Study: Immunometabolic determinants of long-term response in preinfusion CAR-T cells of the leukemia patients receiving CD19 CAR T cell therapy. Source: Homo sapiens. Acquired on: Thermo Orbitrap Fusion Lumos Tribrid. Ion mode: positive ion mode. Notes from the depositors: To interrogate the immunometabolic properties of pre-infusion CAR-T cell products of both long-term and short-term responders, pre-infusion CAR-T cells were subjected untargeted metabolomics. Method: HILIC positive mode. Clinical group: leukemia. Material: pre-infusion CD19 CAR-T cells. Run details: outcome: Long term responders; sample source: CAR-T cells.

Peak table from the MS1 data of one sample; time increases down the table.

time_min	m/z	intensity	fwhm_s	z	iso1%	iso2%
0.55	394.154	1.5e5	8	-	-	-
0.55	169.966	1.5e5	44	-	-	-
0.55	227.009	1.5e5	20	-	-	-
0.55	184.170	1.4e5	9	-	-	-
0.55	156.991	1.3e5	42	-	-	-
0.55	197.154	1.2e5	4	-	-	-
0.55	262.192	1.2e5	22	-	-	-
0.56	99.075	7.7e5	6	-	-	-
0.56	76.039	6.8e5	6	-	-	-
0.56	153.114	5.6e5	10	-	-	-
0.56	96.068	5.5e5	7	-	-	-
0.56	200.093	3.8e5	10	-	-	-
0.56	192.124	3.8e5	6	-	-	-
0.56	229.120	3.7e5	6	-	-	-
0.56	231.136	3.4e5	6	-	-	-
0.56	125.084	3.3e5	5	-	-	-
0.56	124.091	2.9e5	5	-	-	-
0.56	183.088	2.8e5	5	-	-	-
0.56	114.074	2.7e5	5	-	-	-
0.56	82.048	2.6e5	5	-	-	-
0.56	98.047	2.5e5	6	-	-	-
0.56	100.059	2.4e5	6	-	-	-
0.56	156.077	2.2e5	6	-	-	-
0.56	176.106	2.2e5	8	-	-	-
0.56	124.082	2.2e5	9	-	-	-
0.56	215.104	2.0e5	11	-	-	-
0.56	167.129	1.9e5	10	-	-	-
0.56	164.118	1.6e5	11	-	-	-
0.56	140.118	1.5e5	10	-	-	-
0.56	108.068	1.4e5	8	-	-	-
0.56	144.077	1.3e5	8	-	-	-
0.56	239.114	1.2e5	8	-	-	-
0.57	111.080	2.7e5	6	-	-	-
0.57	254.024	1.7e5	33	-	-	-
0.57	169.986	1.6e5	4	-	-	-
0.57	396.979	1.5e5	17	-	-	-
0.57	214.123	1.3e5	37	-	-	-
0.57	341.196	1.2e5	7	-	-	-
0.57	537.879	1.1e5	11	-	-	-
0.57	225.112	1.0e5	26	-	-	-
